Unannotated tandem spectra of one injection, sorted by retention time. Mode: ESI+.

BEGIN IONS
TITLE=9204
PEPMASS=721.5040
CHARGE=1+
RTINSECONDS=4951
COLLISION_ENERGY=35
315.0950 282
323.2964 281
412.3207 327
497.4556 281
505.2031 282
548.1937 282
596.2820 457
619.3817 326
671.2838 260
675.2310 658
684.9925 618
692.6794 393
703.1321 999
703.8516 280
END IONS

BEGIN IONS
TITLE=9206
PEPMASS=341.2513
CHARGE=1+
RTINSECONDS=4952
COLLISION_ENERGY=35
135.0555 46
247.2743 69
323.3138 999
END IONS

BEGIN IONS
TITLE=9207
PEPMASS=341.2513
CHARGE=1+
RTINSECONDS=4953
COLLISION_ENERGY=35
324.3321 228
325.3229 999
END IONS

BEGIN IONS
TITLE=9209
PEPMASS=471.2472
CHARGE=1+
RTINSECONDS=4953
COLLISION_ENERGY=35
218.0179 481
233.8547 78
321.3671 47
357.1941 76
409.3186 53
413.2797 59
426.8048 63
430.1448 999
435.2742 73
447.3443 468
448.4334 52
453.4280 266
END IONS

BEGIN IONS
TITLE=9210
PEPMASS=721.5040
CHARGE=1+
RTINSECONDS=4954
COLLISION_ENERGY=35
415.6882 317
547.6053 260
564.3354 559
663.4187 260
677.7468 318
678.4321 260
679.8696 315
690.3766 297
693.4884 263
699.3190 474
702.7275 999
703.7831 554
706.1590 703
712.5871 280
END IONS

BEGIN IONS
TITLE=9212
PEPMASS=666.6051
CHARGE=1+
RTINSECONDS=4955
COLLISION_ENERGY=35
278.1957 280
447.9465 214
500.5598 478
503.1473 241
513.4728 191
524.2530 214
563.3101 347
592.9908 494
620.1772 392
621.1314 235
635.2913 258
642.8721 411
648.3228 953
649.3418 999
END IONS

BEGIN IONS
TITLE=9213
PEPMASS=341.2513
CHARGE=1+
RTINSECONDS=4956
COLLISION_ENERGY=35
307.2247 78
325.3181 999
END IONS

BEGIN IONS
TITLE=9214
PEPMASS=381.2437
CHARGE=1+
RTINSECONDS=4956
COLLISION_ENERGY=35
339.8850 84
363.3250 999
END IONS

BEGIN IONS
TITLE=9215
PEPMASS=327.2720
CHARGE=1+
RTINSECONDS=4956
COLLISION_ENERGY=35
250.2237 58
282.2783 44
310.2808 999
311.1496 42
END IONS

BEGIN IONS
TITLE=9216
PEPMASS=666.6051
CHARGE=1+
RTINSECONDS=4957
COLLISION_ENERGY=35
217.0280 128
255.1879 256
297.2916 247
352.7231 140
397.4008 201
419.9745 144
457.4041 219
465.4241 600
469.4045 236
479.5348 128
486.3654 248
626.2814 151
649.4532 999
655.2621 176
END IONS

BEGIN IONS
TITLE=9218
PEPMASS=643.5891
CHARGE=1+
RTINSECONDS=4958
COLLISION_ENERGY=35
385.0284 240
454.4377 353
465.1299 379
492.2866 659
500.2832 268
546.2736 434
555.0777 416
581.2750 627
582.9789 296
597.4973 325
598.1810 353
602.0845 999
607.5009 269
END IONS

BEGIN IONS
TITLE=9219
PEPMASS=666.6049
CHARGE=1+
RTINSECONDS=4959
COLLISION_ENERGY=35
225.1034 300
336.3090 358
341.0867 623
465.5674 492
484.1860 443
489.7314 396
499.7551 566
512.6937 324
638.8304 301
639.4839 324
646.2409 467
647.8887 417
648.6645 999
649.2786 395
END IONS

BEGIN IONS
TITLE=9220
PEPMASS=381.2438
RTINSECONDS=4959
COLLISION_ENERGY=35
323.2360 41
339.8211 53
363.2390 999
END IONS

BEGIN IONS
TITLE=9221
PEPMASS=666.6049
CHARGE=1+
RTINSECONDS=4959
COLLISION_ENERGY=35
340.7426 132
389.2712 94
401.4428 94
415.0023 230
419.4702 267
439.2945 132
579.4104 216
608.0113 132
621.0113 200
621.6196 209
632.2414 134
635.4461 315
649.1647 171
649.8305 999
END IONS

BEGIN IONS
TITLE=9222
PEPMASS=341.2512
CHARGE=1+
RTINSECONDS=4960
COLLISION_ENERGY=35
135.0651 61
149.0520 41
161.0779 42
293.1558 77
300.6866 48
323.3043 885
324.3916 999
END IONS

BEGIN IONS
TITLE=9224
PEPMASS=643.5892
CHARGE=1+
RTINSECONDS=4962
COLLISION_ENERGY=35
267.2336 618
364.3663 380
415.0905 259
473.2342 238
533.6502 299
545.2796 258
562.3986 533
574.3022 428
599.4764 279
625.6436 999
627.5114 279
632.6004 320
634.2791 298
637.2015 256
END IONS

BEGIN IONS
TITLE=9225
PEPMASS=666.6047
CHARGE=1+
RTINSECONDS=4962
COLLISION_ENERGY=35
293.7291 112
313.3184 157
442.0147 71
465.2098 87
471.3531 120
493.4651 103
560.4011 72
592.6603 165
610.6606 178
620.4152 225
623.8240 129
639.5920 87
648.6382 999
657.3029 433
END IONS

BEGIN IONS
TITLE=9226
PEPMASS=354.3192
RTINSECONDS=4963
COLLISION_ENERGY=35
295.2786 90
313.2766 999
331.1051 563
336.3270 141
END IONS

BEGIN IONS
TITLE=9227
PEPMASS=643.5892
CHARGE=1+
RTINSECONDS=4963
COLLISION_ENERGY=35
364.7438 425
437.6829 364
517.3675 480
567.7163 365
570.5432 365
597.2574 395
598.6992 999
600.7061 681
602.6968 566
608.3892 520
614.5955 570
622.3917 338
626.0993 527
627.2916 560
END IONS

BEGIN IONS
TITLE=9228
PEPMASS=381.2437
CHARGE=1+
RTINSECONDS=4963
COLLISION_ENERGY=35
339.9545 82
363.2392 999
END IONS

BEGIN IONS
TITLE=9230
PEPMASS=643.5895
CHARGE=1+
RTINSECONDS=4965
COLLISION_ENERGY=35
305.3359 263
329.1436 325
341.0774 326
392.2281 284
461.2878 565
533.7703 243
543.6189 305
545.8489 592
593.1425 614
597.6453 422
602.1844 323
607.4219 284
620.9412 284
625.5690 999
END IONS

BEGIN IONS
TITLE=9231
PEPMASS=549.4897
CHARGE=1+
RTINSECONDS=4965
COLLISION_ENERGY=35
237.2769 567
238.9962 667
282.1595 203
313.2062 604
314.9351 188
383.2998 246
412.2198 289
433.5277 187
485.5093 203
492.9328 233
502.9995 517
505.4866 531
507.9454 217
531.1490 999
END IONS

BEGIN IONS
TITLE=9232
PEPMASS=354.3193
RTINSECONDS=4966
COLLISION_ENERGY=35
295.1995 67
313.2621 999
331.1532 528
336.3934 114
END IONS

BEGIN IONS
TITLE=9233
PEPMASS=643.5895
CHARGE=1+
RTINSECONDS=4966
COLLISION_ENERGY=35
369.9964 217
387.0550 201
415.4671 169
450.0892 217
458.7750 424
531.2533 265
563.6288 999
601.7823 279
603.3303 311
608.5896 185
610.2303 422
624.3701 199
626.4616 875
627.3876 821
END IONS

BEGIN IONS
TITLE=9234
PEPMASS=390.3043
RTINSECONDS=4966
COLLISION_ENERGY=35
341.3376 999
359.1360 79
372.2678 45
END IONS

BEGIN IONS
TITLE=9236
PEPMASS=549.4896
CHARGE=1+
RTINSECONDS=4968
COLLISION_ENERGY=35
239.1414 625
277.1606 114
297.0674 121
311.2958 161
313.1434 463
445.1783 107
451.5366 147
489.5529 141
491.5894 107
493.2424 159
503.3284 322
528.1608 184
529.3697 127
531.1298 999
END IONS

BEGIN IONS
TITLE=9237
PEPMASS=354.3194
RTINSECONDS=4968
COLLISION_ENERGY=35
295.2437 58
313.2072 999
331.1805 472
336.3271 114
END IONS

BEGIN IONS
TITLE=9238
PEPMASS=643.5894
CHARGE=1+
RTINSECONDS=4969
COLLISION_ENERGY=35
309.0267 297
312.1733 232
490.7563 319
563.0108 625
564.8574 612
571.3739 469
603.1606 213
609.2133 316
621.4335 297
624.3729 600
626.1964 999
627.7233 528
END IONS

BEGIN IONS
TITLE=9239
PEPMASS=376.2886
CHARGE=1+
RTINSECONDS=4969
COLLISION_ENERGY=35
116.8601 106
197.0486 222
245.1992 216
251.2352 156
262.2880 146
305.2660 107
319.1740 217
329.7747 107
337.1110 165
341.3661 999
354.9035 100
358.4161 902
359.4024 422
367.7811 311
END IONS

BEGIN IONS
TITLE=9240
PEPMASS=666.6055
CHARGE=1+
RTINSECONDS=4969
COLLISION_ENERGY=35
332.2318 110
465.3844 109
469.2612 142
505.1890 93
535.1464 109
608.4687 117
614.5672 134
621.0043 178
622.5827 110
626.0414 205
635.1256 229
648.6595 242
649.5268 999
658.0176 118
END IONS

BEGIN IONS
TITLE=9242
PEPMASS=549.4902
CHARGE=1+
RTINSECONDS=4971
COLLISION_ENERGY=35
161.0339 143
237.1747 144
239.1924 197
309.0735 153
352.2363 153
379.3293 153
423.3848 207
449.4244 218
461.5215 195
484.2221 145
493.0809 180
505.4910 285
508.1323 466
531.2586 999
END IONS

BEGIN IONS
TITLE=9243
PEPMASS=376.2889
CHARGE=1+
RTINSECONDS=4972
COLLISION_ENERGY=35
150.9674 142
221.8607 96
246.0323 96
264.2001 200
322.0901 135
330.3087 256
331.2859 96
335.1193 187
341.0627 999
344.7917 180
348.8449 104
358.2713 641
359.2620 520
365.3085 128
END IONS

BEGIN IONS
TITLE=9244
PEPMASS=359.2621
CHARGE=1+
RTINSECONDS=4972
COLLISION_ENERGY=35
133.1067 165
167.9841 320
247.2217 345
255.0860 179
265.1876 999
300.1995 151
314.3677 361
323.2570 836
331.2446 314
335.9523 165
336.9310 307
338.3600 165
349.8540 321
350.7570 516
END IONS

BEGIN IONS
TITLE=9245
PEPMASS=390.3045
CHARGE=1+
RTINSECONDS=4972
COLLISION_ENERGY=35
341.3127 999
359.1031 76
END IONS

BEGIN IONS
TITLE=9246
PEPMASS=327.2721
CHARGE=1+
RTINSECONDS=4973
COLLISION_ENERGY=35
128.9644 61
228.2112 51
249.2085 44
250.1962 48
292.2767 40
309.2640 327
310.2922 999
END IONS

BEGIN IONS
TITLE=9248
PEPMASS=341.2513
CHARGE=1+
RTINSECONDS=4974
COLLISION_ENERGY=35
121.0033 41
135.1109 48
247.2097 68
323.2732 999
END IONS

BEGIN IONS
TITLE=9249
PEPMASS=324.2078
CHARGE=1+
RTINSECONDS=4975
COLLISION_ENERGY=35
268.1470 999
END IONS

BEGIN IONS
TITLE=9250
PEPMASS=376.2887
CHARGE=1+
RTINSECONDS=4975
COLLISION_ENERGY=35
138.9572 125
165.0209 175
275.9152 125
314.2855 150
317.3124 134
327.2978 464
327.9175 215
335.2112 125
341.2453 945
348.6740 194
356.1649 117
358.1032 999
359.1459 498
360.0817 194
END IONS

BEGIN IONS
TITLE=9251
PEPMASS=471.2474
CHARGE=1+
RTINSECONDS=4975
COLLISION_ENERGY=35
176.9587 117
217.9451 656
234.0543 58
373.1815 44
409.4778 47
430.1093 999
443.4132 42
447.3513 137
448.0294 109
452.2967 89
453.4879 168
END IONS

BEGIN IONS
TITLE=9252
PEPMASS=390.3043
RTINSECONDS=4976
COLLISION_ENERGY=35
341.3456 999
359.1806 99
END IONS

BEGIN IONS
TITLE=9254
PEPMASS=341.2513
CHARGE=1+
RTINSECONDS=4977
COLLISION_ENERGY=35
135.1160 44
247.2767 54
323.2504 999
END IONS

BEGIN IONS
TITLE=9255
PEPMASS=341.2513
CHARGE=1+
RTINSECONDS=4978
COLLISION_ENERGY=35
307.3341 50
324.2806 222
325.2759 999
END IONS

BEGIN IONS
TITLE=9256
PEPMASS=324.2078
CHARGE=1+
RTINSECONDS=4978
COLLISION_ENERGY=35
268.1345 999
END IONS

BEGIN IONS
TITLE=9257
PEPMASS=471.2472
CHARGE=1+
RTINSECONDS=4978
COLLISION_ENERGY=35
176.8985 84
218.0124 862
219.8899 50
244.0460 53
247.8870 46
371.3584 66
413.5055 41
421.2815 43
425.4662 45
430.1516 999
439.0974 106
447.7801 245
453.3471 189
454.3013 46
END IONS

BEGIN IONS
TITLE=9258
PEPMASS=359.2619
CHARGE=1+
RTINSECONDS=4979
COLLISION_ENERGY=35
251.3137 185
265.3250 138
323.2682 48
341.4100 999
END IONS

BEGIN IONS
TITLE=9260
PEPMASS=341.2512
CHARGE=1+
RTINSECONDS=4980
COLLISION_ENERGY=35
135.1326 49
247.2724 62
323.2782 999
END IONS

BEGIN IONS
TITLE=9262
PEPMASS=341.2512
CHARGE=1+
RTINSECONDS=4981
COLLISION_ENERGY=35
247.2742 40
325.3740 999
END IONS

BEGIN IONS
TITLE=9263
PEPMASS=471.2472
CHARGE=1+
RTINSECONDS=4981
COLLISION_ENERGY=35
176.9493 110
217.9442 441
224.0918 43
233.8668 51
299.9983 41
384.3665 60
395.3336 46
403.0747 44
408.4705 51
425.4790 56
430.1269 999
447.2572 52
447.9509 169
453.2336 64
END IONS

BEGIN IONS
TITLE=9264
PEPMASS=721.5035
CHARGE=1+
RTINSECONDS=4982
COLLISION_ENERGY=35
407.1755 198
503.3696 166
563.3188 213
589.2283 166
605.3226 135
609.3551 135
649.6445 321
675.5096 182
676.2196 166
680.1750 168
698.5009 198
702.9793 999
END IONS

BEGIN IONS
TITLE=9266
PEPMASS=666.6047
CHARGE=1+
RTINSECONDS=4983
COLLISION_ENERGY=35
340.3734 125
509.5225 117
536.3397 126
553.8986 102
576.6458 110
585.8765 234
588.7791 117
589.4466 125
590.8304 310
616.9968 229
621.5065 186
634.6839 126
648.2147 999
649.2009 292
END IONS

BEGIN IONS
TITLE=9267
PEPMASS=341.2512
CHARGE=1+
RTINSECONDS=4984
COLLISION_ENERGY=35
247.2443 50
307.3106 56
325.2593 999
END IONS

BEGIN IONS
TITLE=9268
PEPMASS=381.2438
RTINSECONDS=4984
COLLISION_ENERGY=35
339.9588 67
363.3658 999
END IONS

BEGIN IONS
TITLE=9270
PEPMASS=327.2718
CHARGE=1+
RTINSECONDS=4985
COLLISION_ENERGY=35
169.0202 53
213.0984 49
214.0455 60
250.2251 58
282.3400 51
310.2887 999
END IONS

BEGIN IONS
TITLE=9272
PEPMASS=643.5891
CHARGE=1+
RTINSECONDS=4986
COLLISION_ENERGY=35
237.2251 272
335.8257 499
347.1279 300
365.1967 357
412.3609 385
442.2500 441
509.0735 357
557.2271 504
572.4973 471
601.3467 272
624.5301 300
626.1373 999
633.2897 668
634.9655 555
END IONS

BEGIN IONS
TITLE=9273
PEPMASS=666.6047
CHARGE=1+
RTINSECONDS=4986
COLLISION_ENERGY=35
354.4374 216
400.6868 275
457.3842 179
506.4653 179
534.4247 167
548.6398 156
560.8256 185
591.4171 167
620.2007 434
622.0836 179
625.0671 333
635.2032 202
647.9382 444
648.8722 999
END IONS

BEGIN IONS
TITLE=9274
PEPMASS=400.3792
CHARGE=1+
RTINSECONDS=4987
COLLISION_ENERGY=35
311.3167 999
END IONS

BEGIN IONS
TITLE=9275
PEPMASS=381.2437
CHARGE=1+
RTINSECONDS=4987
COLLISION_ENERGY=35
323.2152 44
339.8881 49
363.2417 999
END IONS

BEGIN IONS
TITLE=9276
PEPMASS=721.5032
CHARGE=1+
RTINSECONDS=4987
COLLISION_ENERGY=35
287.3108 380
375.4638 411
601.5739 586
616.1745 316
659.6039 216
690.7478 544
702.6212 988
703.3878 725
711.9368 999
END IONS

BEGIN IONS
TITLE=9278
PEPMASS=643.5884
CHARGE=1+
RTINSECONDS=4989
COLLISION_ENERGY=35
259.2833 709
348.3978 254
356.2581 273
390.9417 588
509.5289 274
527.4626 334
541.8079 273
562.2544 395
584.0660 412
597.4168 417
607.5264 999
608.7664 354
629.0648 334
634.3193 375
END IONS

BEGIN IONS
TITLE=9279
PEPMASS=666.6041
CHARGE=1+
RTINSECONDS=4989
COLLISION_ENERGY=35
304.7682 89
309.2558 108
312.1487 107
314.7984 107
320.3357 145
465.7822 107
474.3282 89
556.9666 107
620.5087 372
625.3019 107
632.6022 163
643.6528 126
649.0933 999
649.8969 106
END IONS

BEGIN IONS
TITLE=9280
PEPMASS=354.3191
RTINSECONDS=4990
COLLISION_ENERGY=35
295.2197 51
313.2994 999
331.1355 469
336.2321 115
END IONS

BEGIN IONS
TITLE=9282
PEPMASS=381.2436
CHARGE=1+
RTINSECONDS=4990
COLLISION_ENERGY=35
321.2719 54
340.3353 40
363.2489 999
END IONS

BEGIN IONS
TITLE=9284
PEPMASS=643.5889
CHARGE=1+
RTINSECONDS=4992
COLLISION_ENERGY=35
231.2354 355
317.0660 141
348.7972 127
372.3351 168
415.4070 127
543.3323 168
551.1124 114
581.2620 235
599.4626 314
607.5731 312
614.3804 127
625.0115 999
627.4490 168
636.0582 114
END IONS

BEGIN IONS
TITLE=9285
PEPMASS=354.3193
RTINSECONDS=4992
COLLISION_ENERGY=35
295.2479 56
313.2722 999
331.1365 465
336.3017 83
END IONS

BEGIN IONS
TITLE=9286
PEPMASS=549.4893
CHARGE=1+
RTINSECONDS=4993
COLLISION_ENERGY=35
234.2542 185
239.2371 561
250.9946 206
313.2015 215
375.7113 150
383.2449 150
403.6687 151
406.1572 184
431.4345 138
486.7885 173
503.3809 431
506.4568 150
512.6848 140
531.2942 999
END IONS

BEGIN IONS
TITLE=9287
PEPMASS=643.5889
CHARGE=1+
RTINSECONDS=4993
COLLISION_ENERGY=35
221.1113 277
259.8853 255
437.7159 373
478.1206 254
478.8351 542
507.5694 302
523.1230 839
562.7977 277
603.1286 205
621.1651 882
626.1119 553
626.8992 999
END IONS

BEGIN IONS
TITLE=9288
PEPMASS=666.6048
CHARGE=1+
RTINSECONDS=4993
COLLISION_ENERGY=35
212.2142 215
358.3359 218
399.9871 196
421.9501 147
435.4288 159
465.3857 559
486.3972 147
489.3702 170
569.7081 180
587.5086 135
631.1047 170
635.6054 241
649.5815 999
651.5557 147
END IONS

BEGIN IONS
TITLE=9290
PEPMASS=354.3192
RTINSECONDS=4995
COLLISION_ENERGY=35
295.2778 58
313.2874 999
331.0083 557
336.2787 100
END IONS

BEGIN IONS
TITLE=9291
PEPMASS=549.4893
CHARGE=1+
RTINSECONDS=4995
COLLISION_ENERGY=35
210.8834 212
237.2031 334
239.1768 839
254.9343 179
311.3648 572
344.2612 179
369.1024 167
445.5094 202
473.2896 177
493.0138 236
503.4233 709
504.4107 167
531.2818 999
540.0652 419
END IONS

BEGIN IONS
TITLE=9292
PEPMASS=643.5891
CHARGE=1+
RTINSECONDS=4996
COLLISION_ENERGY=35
392.0159 147
409.0095 148
428.0126 115
522.8511 199
532.7187 146
539.0714 363
566.7386 136
597.2152 125
598.4230 241
626.3731 999
627.3926 539
END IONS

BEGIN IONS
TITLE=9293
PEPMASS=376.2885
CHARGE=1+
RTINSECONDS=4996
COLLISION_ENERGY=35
213.9569 137
257.2690 170
270.8650 137
275.2044 245
280.2615 138
330.9314 148
335.2647 317
340.7255 480
341.3348 637
344.9149 159
349.3386 204
355.3239 192
358.0794 999
359.0938 361
END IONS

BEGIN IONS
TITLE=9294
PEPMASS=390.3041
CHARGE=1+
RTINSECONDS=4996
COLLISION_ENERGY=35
341.3681 999
359.2110 61
END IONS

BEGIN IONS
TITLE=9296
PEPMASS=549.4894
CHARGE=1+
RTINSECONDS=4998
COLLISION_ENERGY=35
310.3818 458
311.2697 198
313.3477 225
324.1714 358
371.1406 260
489.5319 249
504.3284 168
507.9241 276
514.0762 194
524.4387 210
527.8046 260
530.8257 724
531.4960 999
532.4050 517
END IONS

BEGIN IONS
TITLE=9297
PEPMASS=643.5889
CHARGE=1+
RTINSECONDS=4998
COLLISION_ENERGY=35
211.0577 412
271.2650 487
417.2832 518
419.2283 627
475.3388 625
502.4348 732
504.5030 411
531.9672 761
595.3492 839
603.0756 548
617.0571 619
626.1400 999
626.9949 799
630.2763 518
END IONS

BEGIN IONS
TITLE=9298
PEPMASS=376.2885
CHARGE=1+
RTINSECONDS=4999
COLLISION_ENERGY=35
105.9184 150
207.2103 137
238.0833 153
271.3069 163
274.0526 213
309.3049 253
327.0834 627
327.7115 281
330.0532 126
334.9722 187
341.3741 924
344.9940 576
348.0623 150
359.1274 999
END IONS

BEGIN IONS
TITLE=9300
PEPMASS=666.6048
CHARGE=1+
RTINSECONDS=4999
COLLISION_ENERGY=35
251.1032 194
254.7808 265
465.1703 211
479.7559 173
571.9063 358
586.4383 258
593.2498 184
621.9807 366
631.1016 173
637.2886 152
644.3370 176
649.3425 999
654.8810 152
655.5228 173
END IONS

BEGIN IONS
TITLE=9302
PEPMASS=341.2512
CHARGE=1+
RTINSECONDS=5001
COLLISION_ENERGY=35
135.1129 41
247.2255 63
323.2769 999
END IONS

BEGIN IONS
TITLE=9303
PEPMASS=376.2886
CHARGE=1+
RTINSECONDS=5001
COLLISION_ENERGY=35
142.9138 63
245.1473 56
271.2808 63
315.7643 96
327.3802 527
329.8244 70
332.3167 70
334.3309 57
341.3948 341
345.2740 168
358.0180 221
359.1709 999
END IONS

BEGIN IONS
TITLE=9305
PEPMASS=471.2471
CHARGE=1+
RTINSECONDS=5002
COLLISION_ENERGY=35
176.9735 76
217.9882 630
300.1419 63
343.1954 53
381.3338 51
396.4222 48
411.3597 58
425.1592 107
430.1996 999
447.7192 217
453.0406 140
453.7245 52
456.4542 116
END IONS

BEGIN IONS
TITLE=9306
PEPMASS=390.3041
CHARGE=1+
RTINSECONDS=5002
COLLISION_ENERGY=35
341.3380 999
359.1690 63
END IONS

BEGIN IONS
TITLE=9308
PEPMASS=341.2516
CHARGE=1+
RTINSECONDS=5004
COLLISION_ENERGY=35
247.2658 49
323.3028 999
END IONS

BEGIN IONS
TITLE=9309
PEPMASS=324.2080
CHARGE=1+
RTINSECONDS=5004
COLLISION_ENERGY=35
268.1490 999
END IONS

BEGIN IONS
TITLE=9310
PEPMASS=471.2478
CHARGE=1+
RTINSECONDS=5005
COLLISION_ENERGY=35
218.0095 555
359.1872 61
430.1589 999
443.2512 48
447.3769 226
448.2220 70
452.0993 51
453.2734 197
456.0357 44
465.3334 67
END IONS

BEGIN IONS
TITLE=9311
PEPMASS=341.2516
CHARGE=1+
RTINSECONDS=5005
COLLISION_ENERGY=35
307.3490 79
325.2878 999
END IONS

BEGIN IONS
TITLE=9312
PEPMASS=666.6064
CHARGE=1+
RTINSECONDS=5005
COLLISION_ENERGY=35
279.0042 861
281.2346 875
291.0862 852
296.8934 558
389.8256 558
401.3419 999
494.8632 622
610.5142 486
618.4885 608
621.4756 969
623.6235 628
628.3731 839
649.4850 898
652.3417 845
END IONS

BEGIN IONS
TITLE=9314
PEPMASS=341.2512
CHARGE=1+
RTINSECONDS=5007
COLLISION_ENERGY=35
247.2245 61
323.2718 999
END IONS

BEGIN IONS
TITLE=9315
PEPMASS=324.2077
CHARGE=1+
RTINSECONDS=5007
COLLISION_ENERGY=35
268.1226 999
END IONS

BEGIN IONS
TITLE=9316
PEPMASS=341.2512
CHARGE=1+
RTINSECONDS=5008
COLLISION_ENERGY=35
307.1473 69
324.2856 250
325.2899 999
END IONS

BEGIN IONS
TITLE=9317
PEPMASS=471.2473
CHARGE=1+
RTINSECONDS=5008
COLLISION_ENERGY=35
176.9206 87
216.2591 53
218.0232 465
233.9366 62
327.8338 79
383.2508 85
384.1214 53
425.2170 63
430.0325 999
434.8171 58
447.4214 116
448.0663 315
452.6653 62
463.1606 66
END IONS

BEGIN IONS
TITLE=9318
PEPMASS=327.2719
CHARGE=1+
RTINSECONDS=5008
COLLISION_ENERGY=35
129.0253 63
213.1391 51
214.1687 41
250.2846 90
282.2906 46
309.2887 327
310.2714 999
311.3133 45
END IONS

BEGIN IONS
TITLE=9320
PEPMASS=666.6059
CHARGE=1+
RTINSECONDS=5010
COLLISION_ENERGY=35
287.0374 681
318.3332 290
357.2737 380
358.2011 440
478.9832 470
494.1227 350
541.0760 652
548.6475 290
607.0897 413
619.8904 290
622.5840 351
624.8047 320
630.6393 500
648.7508 999
END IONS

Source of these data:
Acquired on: LTQ-FT (Thermo Fisher Scientific)
Sample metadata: a blank or control run
Data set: LC-MS analysis of parsley
Accession: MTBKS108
